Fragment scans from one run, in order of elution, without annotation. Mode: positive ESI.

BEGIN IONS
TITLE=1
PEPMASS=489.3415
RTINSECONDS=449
489.340 999
419.173 102
401.162 43
383.151 31
369.098 31
367.100 45
365.138 38
357.142 47
END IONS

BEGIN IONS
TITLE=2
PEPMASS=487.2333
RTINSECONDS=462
487.232 999
442.190 108
438.194 141
437.186 282
421.178 95
420.180 215
419.177 893
407.274 53
406.171 71
403.154 68
402.173 94
401.168 313
384.154 141
383.152 466
367.279 66
366.151 69
365.145 246
142.936 65
END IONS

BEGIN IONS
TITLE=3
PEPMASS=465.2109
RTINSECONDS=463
438.193 47
437.187 102
421.176 44
420.180 136
419.176 310
401.168 147
387.305 83
386.296 389
385.291 999
383.156 130
365.146 109
END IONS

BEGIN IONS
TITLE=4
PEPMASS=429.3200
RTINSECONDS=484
429.318 999
311.288 53
310.281 160
309.278 533
95.085 36
END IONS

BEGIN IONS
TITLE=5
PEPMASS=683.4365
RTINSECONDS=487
683.433 999
597.323 22
END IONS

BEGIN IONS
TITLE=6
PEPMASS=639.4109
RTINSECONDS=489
639.410 999
553.303 21
END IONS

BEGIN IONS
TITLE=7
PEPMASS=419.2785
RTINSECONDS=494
419.278 999
333.161 47
299.279 35
298.282 82
297.278 107
293.138 63
END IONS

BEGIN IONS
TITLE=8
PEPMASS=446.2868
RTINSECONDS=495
446.285 999
444.335 164
444.286 49
443.331 267
443.276 88
233.064 63
END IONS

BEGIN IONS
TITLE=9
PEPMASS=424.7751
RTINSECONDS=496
385.176 322
309.279 999
END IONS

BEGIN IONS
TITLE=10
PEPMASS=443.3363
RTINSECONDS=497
443.334 999
339.217 63
283.266 49
144.074 57
END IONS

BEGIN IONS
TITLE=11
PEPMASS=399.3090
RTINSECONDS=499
399.308 999
310.309 101
309.278 240
283.259 47
277.096 44
END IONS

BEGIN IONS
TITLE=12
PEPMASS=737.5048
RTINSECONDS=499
737.500 999
END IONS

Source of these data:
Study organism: Homo sapiens
Instrument: maXis
Preparation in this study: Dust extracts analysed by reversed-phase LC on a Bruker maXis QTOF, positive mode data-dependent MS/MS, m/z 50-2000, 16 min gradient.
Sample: health: asthma; material: child mattress dust
Study: Mattress Dust
Tags: asthma
